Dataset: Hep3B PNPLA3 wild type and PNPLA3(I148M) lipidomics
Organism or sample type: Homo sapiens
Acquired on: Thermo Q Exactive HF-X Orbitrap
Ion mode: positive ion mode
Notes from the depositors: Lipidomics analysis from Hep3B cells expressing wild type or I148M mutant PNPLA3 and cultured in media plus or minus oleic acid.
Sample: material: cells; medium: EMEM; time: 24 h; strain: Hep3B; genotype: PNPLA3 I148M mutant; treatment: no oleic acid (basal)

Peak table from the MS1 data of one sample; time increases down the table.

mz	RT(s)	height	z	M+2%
1572.0987	663	4.5e6	1	63
1487.0814	663	1.8e6	-	-
812.5446	666	2.2e6	-	-
884.6154	667	3.2e6	1	-
758.6327	667	2.5e6	-	-
1536.0969	667	2.2e6	-	-
1489.0999	667	3.2e6	-	-
748.5254	667	1.8e6	-	-
782.1808	667	1.7e6	-	-
776.2090	668	3.8e6	1	-
789.0074	669	3.2e6	-	-
778.5367	669	2.1e6	-	-
339.2890	669	1.2e6	-	-
732.1732	670	2.2e6	-	-
1590.1473	671	4.8e6	1	50
1595.1086	671	2.2e6	1	-
812.5967	671	1.8e6	-	-
792.5891	671	1.5e6	-	-
706.5022	671	1.5e6	-	-
764.7100	671	1.4e6	-	-
1448.0672	673	5.4e6	1	44
862.5608	673	3.3e6	-	-
863.5618	673	3.2e6	1	-
1430.0206	673	3.1e6	1	-
830.5678	673	2.9e6	1	-
908.6285	673	2.3e6	-	-
1568.0807	674	3.2e6	1	88
1618.1017	674	2.1e6	1	97
1552.0566	674	2.0e6	-	-
614.4833	675	1.3e6	-	-
858.5262	676	1.7e6	-	-
1576.0563	677	6.6e6	1	69
842.5690	677	4.7e6	1	-
524.5036	677	1.9e6	-	-
1548.0988	679	5.8e6	1	-
734.6665	679	2.5e6	-	-
506.4931	679	2.2e6	-	-
1602.0727	679	1.8e6	1	-
1574.1155	679	1.7e6	1	-
746.4471	680	2.3e6	-	-
1502.0305	680	2.0e6	1	-
836.6100	680	1.9e6	-	-
758.4648	681	2.9e6	-	-
1604.0815	681	2.1e6	-	-
302.7889	681	1.6e6	-	-
789.5211	681	1.4e6	-	-
861.6196	682	1.4e6	-	-
551.5033	683	5.8e6	1	-
909.5460	683	4.0e6	1	-
1528.0519	683	2.2e6	-	-
758.1782	683	1.9e6	-	-
302.7937	683	1.2e6	-	-
778.5376	684	2.8e6	-	-
1650.0885	684	1.5e6	-	-
1791.1489	685	5.8e6	1	66
750.5349	685	2.7e6	-	-
1619.1102	685	2.5e6	1	-
341.3048	685	2.0e6	-	-
757.5567	686	1.3e6	-	-
760.3739	686	1.2e6	-	-
800.5440	686	1.1e6	-	-
214.3907	687	3.1e6	-	-
1529.0600	687	2.0e6	-	-
1515.0633	687	2.6e6	-	-
1671.1402	687	2.2e6	1	55
339.2893	687	1.2e6	-	-
1550.1146	688	5.5e6	1	47
1558.0867	688	1.6e6	1	-
850.5593	688	1.5e6	-	-
653.5493	689	6.5e6	1	-
913.5801	689	2.4e6	-	-
758.6962	689	2.1e6	-	-
753.4913	689	1.6e6	-	-
802.6064	689	1.6e6	1	-
752.5011	690	3.4e6	-	-
764.7100	690	3.3e6	-	-
1508.0837	690	2.5e6	-	-
765.7270	690	1.6e6	-	-
771.5143	690	1.1e6	-	-
784.6699	692	2.3e6	-	-
656.5240	692	1.5e6	-	-
851.5610	692	1.3e6	-	-
482.4051	692	1.0e6	-	-
762.4871	692	9.2e5	-	-
1432.0382	693	3.4e6	1	-
1568.1602	693	2.4e6	1	-
1502.1073	693	2.4e6	-	-
1509.0806	693	1.8e6	1	-
788.5961	693	1.6e6	-	-
818.5668	693	8.4e5	-	-
738.5045	694	3.5e6	1	-
1448.0666	694	1.9e6	1	44
732.4926	694	9.6e5	-	-
699.6036	694	6.4e5	-	-
1458.0527	694	2.7e6	1	36
790.5753	694	2.1e6	-	-
784.5166	694	1.9e6	-	-
1579.0772	694	1.2e6	-	-
538.5189	694	1.1e6	-	-
285.2424	694	9.2e5	-	-
792.0587	694	7.8e5	-	-
764.7126	695	3.1e6	-	-
880.5897	695	2.7e6	1	-
1528.0491	695	2.3e6	1	61
778.2012	695	1.9e6	-	-
731.5397	695	1.1e6	-	-
1503.1156	695	1.1e6	-	-
1572.1106	695	1.0e6	-	-
779.1928	695	8.8e5	-	-
666.6586	695	8.7e5	-	-
1523.0892	695	7.2e5	-	-
723.5103	696	3.2e6	1	56
796.5243	696	1.5e6	-	-
564.5339	696	1.3e6	-	-
523.4721	696	1.3e6	-	-
758.6955	696	1.2e6	-	-
683.6089	696	1.1e6	-	-
302.7892	696	7.9e5	-	-
657.5924	696	7.7e5	-	-
214.3902	697	2.0e6	-	-
797.5275	697	1.3e6	-	-
282.2788	697	1.2e6	-	-
702.6517	697	1.2e6	-	-
1578.0739	697	1.2e6	-	-
863.5615	697	1.0e6	-	-
687.6315	697	8.8e5	-	-
1554.0718	698	5.2e6	1	53
1501.1024	698	4.5e6	-	-
834.5272	698	3.9e6	1	-
1624.0785	698	2.7e6	1	43
817.5922	698	1.2e6	-	-
1505.0557	698	1.1e6	-	-
726.7940	698	1.1e6	-	-
1522.0865	698	1.1e6	-	-
738.3818	698	1.0e6	-	-
600.4672	698	1.0e6	-	-
748.4890	698	9.4e5	-	-
1574.0634	698	8.6e5	1	-
707.4897	698	6.0e5	-	-
765.5249	699	2.1e6	-	-
1570.1035	699	1.8e6	1	-
736.6595	699	1.1e6	-	-
1484.0671	700	3.5e6	1	42
1580.0851	700	1.3e6	1	-
668.6177	700	8.8e5	-	-
512.4154	700	7.6e5	-	-
1532.0913	700	7.2e5	-	-
246.1009	700	7.0e5	-	-
1596.1165	700	1.2e6	-	-
1650.0934	700	9.5e5	1	-
864.5702	700	9.4e5	-	-
846.5995	701	2.7e6	1	-
728.5224	702	3.6e6	1	-
653.5494	702	3.0e6	1	-
1478.1138	702	1.6e6	1	-
751.5336	702	1.2e6	-	-
1462.0842	702	1.2e6	-	-
776.5505	702	1.1e6	-	-
860.5402	703	1.4e6	-	-
726.2385	703	7.0e5	-	-
774.5427	704	5.5e6	-	-
1511.1757	704	3.9e6	1	46
816.5740	704	3.5e6	1	-
690.5426	704	2.0e6	1	-
1495.1426	704	1.7e6	1	49
1565.1442	704	1.3e6	-	-
714.9346	704	1.0e6	-	-
549.4865	704	7.8e5	-	-
1452.0987	704	7.0e5	1	-
1485.1594	705	2.9e6	1	34
791.5703	705	2.2e6	-	-
797.6507	705	1.0e6	-	-
302.7942	705	7.2e5	-	-
723.5634	706	3.9e6	-	-
804.5527	706	3.6e6	1	-
1473.1594	706	2.3e6	1	-
1504.1323	706	2.3e6	-	-
892.5890	706	1.9e6	1	-
1466.1123	706	9.0e5	-	-
759.6957	707	3.0e6	-	-
775.5469	707	3.0e6	-	-
615.5342	707	2.2e6	1	-
313.2735	707	1.7e6	-	-
760.7084	707	1.4e6	-	-
1591.1635	707	1.3e6	-	-
753.2377	707	1.1e6	-	-
311.2578	707	8.3e5	-	-
1506.2223	708	5.6e6	1	40
751.5996	708	1.6e6	-	-
1572.1206	708	1.2e6	-	-
214.3926	708	2.7e6	-	-
1561.1878	708	1.9e6	1	68
1567.1506	708	1.0e6	-	-
672.5239	708	8.7e5	-	-
753.6755	709	4.2e6	-	-
1505.1336	709	2.0e6	1	-
755.5775	709	1.0e6	-	-
615.4866	709	7.4e5	-	-
1499.1745	710	5.4e6	1	51
827.5618	710	1.2e6	-	-
792.0601	710	9.8e5	-	-
753.9913	710	9.7e5	-	-
848.6159	710	9.5e5	-	-
1469.1266	710	8.8e5	-	-
886.6309	710	8.5e5	-	-
1530.1477	711	6.2e6	1	53
1568.1628	711	3.0e6	1	52
340.2926	711	1.0e6	-	-
1502.1887	711	9.0e5	-	-
1052.7076	712	3.1e6	1	-
1592.1622	712	1.8e6	1	-
822.5397	712	1.7e6	1	-
794.5929	713	3.2e6	-	-
1554.1467	713	2.0e6	1	-
570.5473	713	1.7e6	-	-
302.7947	713	7.2e5	-	-
784.6508	714	3.1e6	-	-
1492.1305	714	3.1e6	1	49
791.0451	714	2.7e6	-	-
752.5684	714	2.7e6	-	-
740.6444	714	2.7e6	-	-
778.2028	714	2.6e6	-	-
818.6053	714	1.6e6	-	-
779.1929	714	1.3e6	-	-
741.6356	714	1.2e6	-	-
784.1858	714	8.8e5	-	-
801.9077	714	6.9e5	-	-
1594.1747	714	2.2e6	1	-
710.5596	714	1.8e6	-	-
828.6222	714	1.1e6	-	-
1575.1190	714	8.7e5	-	-
339.2890	715	4.0e6	-	-
830.5665	715	2.8e6	1	-
826.5586	715	2.2e6	-	-
852.5724	715	9.9e5	-	-
790.6038	715	7.9e5	-	-
766.3473	715	7.1e5	-	-
1556.1625	716	3.0e6	1	45
1519.1462	716	2.8e6	1	53
1488.0978	716	2.1e6	1	-
214.3895	716	1.8e6	-	-
795.5962	716	1.7e6	-	-
1496.1477	716	1.5e6	-	-
367.3205	716	1.4e6	-	-
777.5632	717	2.1e6	-	-
820.6078	717	2.0e6	1	-
1574.1149	717	1.3e6	-	-
1528.1217	717	9.6e5	-	-
302.7892	717	8.9e5	-	-
773.6307	717	7.9e5	-	-
341.3048	718	3.6e6	1	-
743.6029	718	1.0e6	-	-
811.6494	718	8.3e5	-	-
601.5184	719	3.8e6	1	-
819.6092	719	9.3e5	-	-
868.5879	719	8.3e5	-	-
651.5345	719	8.2e5	-	-
765.5235	719	7.9e5	-	-
1550.1156	720	3.1e6	1	78
1508.0683	720	2.3e6	1	51
1576.1292	720	2.1e6	1	65
1470.0541	720	1.1e6	1	-
684.2023	720	1.1e6	-	-
1524.1002	720	9.0e5	1	-
632.5239	720	6.6e5	-	-
1532.0650	721	5.4e6	1	85
1512.0983	721	3.8e6	1	85
653.5494	721	2.5e6	-	-
1538.1080	721	2.3e6	1	73
1655.1109	721	1.8e6	1	81
760.3720	721	1.2e6	-	-
814.6117	721	8.5e5	-	-
803.8979	721	6.4e5	-	-
930.6052	721	3.6e6	1	26
788.5153	721	2.8e6	1	-
563.5030	721	2.5e6	1	-
911.5629	721	1.7e6	-	-
1472.0645	721	1.2e6	-	-
1497.0746	721	1.0e6	1	-
762.5631	721	8.1e5	-	-
302.7935	721	7.2e5	-	-
726.5029	721	6.7e5	-	-
778.8994	721	6.0e5	-	-
792.5896	722	4.2e6	1	-
686.2012	722	7.7e5	-	-
674.5110	722	7.5e5	-	-
692.5584	723	2.6e6	1	-
913.5783	723	1.3e6	1	-
1559.0848	723	9.3e5	1	70
627.5340	724	3.8e6	-	-
818.5676	724	2.5e6	1	-
824.6077	724	1.9e6	-	-
752.5198	724	9.4e5	-	-
1502.1073	724	8.2e5	-	-
717.5604	725	1.2e6	-	-
1537.0959	725	1.2e6	-	-
1499.0830	725	1.1e6	1	-
600.4677	725	1.0e6	-	-
1511.0836	725	7.1e5	-	-
776.5422	725	6.2e5	-	-
589.5187	726	2.6e6	1	-
790.5373	726	2.2e6	1	-
1496.0680	726	7.2e5	-	-
655.5633	726	4.9e5	-	-
850.5586	727	8.3e5	1	-
1517.1282	727	6.8e5	-	-
1523.0886	727	6.6e5	-	-
827.5644	727	4.8e5	-	-
556.4415	727	1.1e6	-	-
1345.0836	727	7.1e5	-	-
571.4605	727	6.4e5	-	-
695.6444	727	4.8e5	-	-
1306.0631	728	1.2e6	1	44
282.2788	728	8.4e5	-	-
1124.9771	728	7.0e5	1	-
1485.0708	728	4.9e5	-	-
713.6550	729	2.8e6	1	-
1501.1015	729	9.9e5	-	-
848.6174	729	9.8e5	1	-
890.6562	729	9.6e5	-	-
730.6813	729	8.8e5	1	-
880.5891	729	8.7e5	-	-
1522.0798	729	7.6e5	-	-
604.5375	729	6.0e5	-	-
613.5186	730	3.9e6	1	13
264.2683	730	3.3e6	1	-
716.5576	730	2.9e6	-	-
502.4979	730	2.9e6	1	-
776.5181	730	2.2e6	1	-
1076.0308	730	1.2e6	1	-
1344.0780	730	9.6e5	-	-
1509.0718	730	8.5e5	-	-
802.5348	730	6.4e5	-	-
1564.1277	730	6.3e5	1	-
791.5715	730	5.7e5	-	-
685.2029	730	5.5e5	-	-
576.4751	731	2.6e6	1	-
582.5568	731	2.4e6	1	-
639.5345	731	7.7e5	-	-
746.6693	731	7.3e5	-	-
1333.0841	731	6.5e5	-	-
796.5219	731	4.8e5	-	-
1078.7259	732	5.9e5	-	-
591.5345	733	1.9e6	1	-
864.5745	733	1.8e6	1	-
784.6700	733	8.5e5	-	-
1568.0873	733	6.8e5	-	-
659.5133	733	6.4e5	-	-
767.6271	733	5.7e5	-	-
565.5192	733	5.4e5	-	-
584.4728	734	1.2e6	-	-
628.4992	734	9.1e5	1	-
512.4155	734	9.0e5	1	-
666.6012	734	7.7e5	-	-
526.5193	734	6.8e5	-	-
719.6081	734	5.1e5	-	-
776.5438	734	4.3e6	1	20
641.5498	734	1.4e6	1	26
1628.1113	734	9.3e5	1	-
693.6866	734	6.9e5	-	-
918.6068	735	2.1e6	1	27
729.6607	735	1.3e6	-	-
666.6583	735	9.6e5	-	-
901.5793	735	7.0e5	-	-
452.3942	735	5.5e5	-	-
852.5082	735	5.2e5	-	-
886.6317	736	2.0e6	1	21
658.5097	736	1.4e6	-	-
688.5208	736	7.3e5	-	-
617.5504	736	6.2e5	-	-
858.5232	736	6.2e5	-	-
707.6045	737	1.1e6	-	-
804.5513	737	9.1e5	1	-
686.6273	738	4.3e6	-	-
665.6551	738	1.9e6	-	-
683.6083	738	1.5e6	1	-
860.5400	738	6.6e5	-	-
419.3148	738	4.7e5	-	-
725.6874	738	4.6e5	-	-
810.5306	739	7.0e5	-	-
723.6014	740	1.8e6	1	-
614.4835	740	1.7e6	-	-
526.4312	740	1.6e6	-	-
665.5983	740	1.3e6	-	-
742.5733	740	1.2e6	-	-
699.6030	740	9.8e5	-	-
608.5245	740	6.2e5	-	-
702.6217	741	6.7e6	-	-
820.5800	741	2.2e6	1	-
844.5838	741	2.0e6	1	-
667.6131	741	1.7e6	1	-
708.6089	741	7.2e5	-	-
290.2685	741	4.6e5	-	-
681.6502	741	5.4e6	1	12
745.6559	741	1.9e6	-	-
702.5356	741	1.4e6	-	-
540.4468	741	1.1e6	-	-
687.6310	741	1.1e6	-	-
496.4204	741	8.9e5	-	-
718.6457	741	8.8e5	-	-
